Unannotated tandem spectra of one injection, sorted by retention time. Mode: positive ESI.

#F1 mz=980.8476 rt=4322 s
mz:
629.5836, 630.6024, 631.5818, 632.6232, 633.6324, 652.6048, 653.5756, 654.6299, 655.6277, 679.5979, 680.6152, 681.6090, 945.8066, 963.8611
norm. int.:
4, 6, 9, 8, 7, 5, 7, 4, 5, 5, 12, 12, 6, 100

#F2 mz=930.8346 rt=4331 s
mz:
601.5948, 602.6171, 603.6384, 604.6277, 605.6408, 629.6763, 630.6824, 631.6608, 632.6631, 633.6727, 657.6776, 895.9432, 913.1054, 913.9557
norm. int.:
7, 20, 30, 42, 37, 25, 83, 85, 13, 15, 6, 13, 21, 100

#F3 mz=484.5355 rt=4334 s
mz:
328.3560, 329.3603, 330.3636, 339.3816, 340.3841, 356.3878, 357.3918, 358.3948
norm. int.:
11, 46, 45, 4, 4, 12, 79, 100

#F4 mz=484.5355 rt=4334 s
mz:
218.2552, 282.3546, 325.3487, 331.2335, 354.3346, 355.3927, 400.3675, 409.4678, 413.4655, 426.4097, 427.4516, 442.4634, 443.5014, 467.5112
norm. int.:
9, 16, 17, 100, 8, 21, 13, 14, 28, 8, 27, 8, 7, 26

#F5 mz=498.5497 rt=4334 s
mz:
300.3261, 301.3292, 302.3326, 311.3507, 312.3529, 329.3604, 330.3655, 339.3817, 340.3836, 343.3790, 368.4141, 452.5104, 498.5515
norm. int.:
32, 100, 71, 4, 5, 4, 4, 5, 4, 2, 2, 3, 20

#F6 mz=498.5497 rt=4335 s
mz:
302.3514, 339.3945
norm. int.:
100, 3

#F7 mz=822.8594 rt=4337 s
mz:
521.5094, 523.5504, 549.4712, 551.5045, 563.5061, 577.5275, 650.7426, 739.9534, 751.9155, 757.7924, 769.7859, 787.8767, 804.8652, 805.7601
norm. int.:
11, 69, 100, 82, 16, 76, 14, 11, 16, 34, 13, 25, 58, 25

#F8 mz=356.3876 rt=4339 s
mz:
338.4070, 339.4742
norm. int.:
100, 14

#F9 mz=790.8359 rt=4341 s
mz:
605.5612, 716.8368, 737.8131, 755.8205, 756.4329, 772.9897, 773.8748
norm. int.:
7, 3, 14, 100, 3, 8, 23

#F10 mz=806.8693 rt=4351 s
mz:
535.6243, 608.7529, 731.0424, 731.8184, 753.8079, 771.8509, 787.9838, 788.9990, 789.8825
norm. int.:
3, 3, 4, 9, 24, 81, 5, 34, 100

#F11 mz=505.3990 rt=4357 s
mz:
137.1543, 151.1389, 165.1673, 179.2015, 181.2128, 271.0505, 281.3112, 347.6950, 417.1376, 431.4637, 449.3506, 478.2786, 487.4042, 488.4689
norm. int.:
10, 14, 12, 7, 7, 8, 8, 9, 7, 12, 8, 8, 100, 21

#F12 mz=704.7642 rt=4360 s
mz:
184.0779, 284.3009, 326.3340, 338.3827, 340.3693, 354.3180, 380.3822, 644.6034, 668.8049, 669.7889, 674.8268, 685.9153, 686.8398, 687.7940
norm. int.:
6, 36, 7, 3, 48, 3, 9, 3, 4, 10, 4, 3, 49, 100

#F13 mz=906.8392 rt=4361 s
mz:
577.7017, 578.6652, 579.6055, 603.9313, 604.9077, 605.9266, 606.6826, 607.4955, 631.7062, 632.6895, 633.6579, 660.6842, 889.0024, 889.9132
norm. int.:
20, 44, 23, 17, 45, 89, 100, 69, 9, 27, 19, 4, 16, 22

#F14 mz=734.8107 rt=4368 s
mz:
155.1384, 169.1740, 183.1294, 184.0479, 356.3645, 370.3135, 536.6428, 646.8840, 715.9806, 717.0121, 717.8021
norm. int.:
2, 3, 3, 7, 4, 9, 11, 3, 7, 28, 100

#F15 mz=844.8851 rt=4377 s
mz:
184.0551, 537.7234, 660.7186, 785.9810, 788.0809, 789.9861, 800.0739, 809.9273, 810.9631, 811.9700, 813.9399, 817.9551, 827.9539, 828.9265
norm. int.:
4, 8, 7, 5, 4, 11, 4, 17, 22, 4, 6, 3, 76, 100

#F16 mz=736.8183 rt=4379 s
mz:
356.4178, 370.3888, 414.4986, 582.6213, 680.8080, 717.7675, 719.0873, 719.8615
norm. int.:
15, 3, 3, 4, 11, 4, 26, 100

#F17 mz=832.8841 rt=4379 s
mz:
124.9994, 184.0734, 239.2372, 267.2683, 548.5769, 758.8450, 814.8742
norm. int.:
3, 100, 3, 6, 3, 3, 3

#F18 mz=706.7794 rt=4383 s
mz:
184.1176, 300.2948, 323.3459, 328.3539, 338.3386, 340.3407, 351.3948, 356.3818, 426.4014, 552.6271, 646.6195, 688.7619, 689.7260, 706.7806
norm. int.:
6, 5, 5, 5, 14, 5, 5, 58, 35, 5, 6, 32, 100, 85

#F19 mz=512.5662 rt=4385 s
mz:
339.3835, 340.3824, 356.3886, 357.3918, 358.3950
norm. int.:
3, 2, 18, 88, 100

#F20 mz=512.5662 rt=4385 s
mz:
356.5204, 357.4445, 358.3948
norm. int.:
23, 90, 100

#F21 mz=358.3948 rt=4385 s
mz:
339.4464, 340.4361
norm. int.:
100, 34

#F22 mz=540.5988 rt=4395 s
mz:
300.3259, 301.3291, 302.3325, 329.3602, 330.3645, 339.3799, 340.3853, 540.5913
norm. int.:
40, 100, 60, 4, 2, 3, 3, 8

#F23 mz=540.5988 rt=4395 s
mz:
302.3180, 302.9984, 329.4085
norm. int.:
100, 3, 3

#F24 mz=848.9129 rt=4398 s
mz:
521.5372, 549.5256, 551.6165, 575.6151, 577.5845, 603.7274, 773.9211, 796.0364, 812.9127, 813.9280, 817.0031, 830.4529, 831.1845, 831.9775
norm. int.:
5, 56, 12, 43, 45, 9, 6, 25, 4, 70, 3, 4, 50, 100

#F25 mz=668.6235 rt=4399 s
mz:
295.2403, 340.1607, 369.3591, 370.3449, 371.3228, 578.8246, 580.7753, 608.7914, 610.4304, 632.6439, 650.5934, 651.5931, 652.3692, 659.7124
norm. int.:
16, 4, 40, 100, 60, 13, 4, 6, 6, 6, 41, 24, 16, 5

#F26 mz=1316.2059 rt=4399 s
mz:
608.8878, 636.9398, 637.7980, 638.8131, 678.7618, 679.9191, 680.9286, 708.1837, 708.9105, 709.8279, 1258.5084, 1280.4999, 1298.4448, 1299.4324
norm. int.:
17, 38, 52, 26, 58, 100, 71, 24, 40, 24, 16, 16, 84, 27

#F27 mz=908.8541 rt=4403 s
mz:
552.5970, 578.6688, 579.6480, 580.6348, 581.6163, 605.6832, 606.6978, 607.6570, 608.6467, 609.6411, 633.7195, 634.7055, 635.6884, 891.9779
norm. int.:
5, 10, 17, 20, 19, 25, 85, 100, 30, 31, 6, 21, 29, 11

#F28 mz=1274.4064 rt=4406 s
mz:
637.1252, 637.8565, 638.6664
norm. int.:
78, 100, 59

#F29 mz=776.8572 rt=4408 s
mz:
169.1368, 300.3557, 370.3520, 758.2343, 759.6973
norm. int.:
2, 2, 6, 6, 100

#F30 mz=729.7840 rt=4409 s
mz:
432.5284, 477.6700, 491.5825, 519.5938, 547.7136, 561.6962, 589.6632, 603.7073, 631.7440, 645.8325, 659.8476, 673.8425, 702.8636, 711.8525
norm. int.:
10, 10, 10, 9, 11, 10, 11, 13, 10, 12, 10, 15, 10, 100

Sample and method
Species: Homo sapiens
Mass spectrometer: LTQ Orbitrap Velos
This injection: time: 24 h; treatment: icMERS-CoV infection; material: primary human microvascular endothelial cells; method: lipidomics, positive mode, HSS T3 column, LTQ Orbitrap Velos; extract: MPLEx chloroform phase (lipids)
Study: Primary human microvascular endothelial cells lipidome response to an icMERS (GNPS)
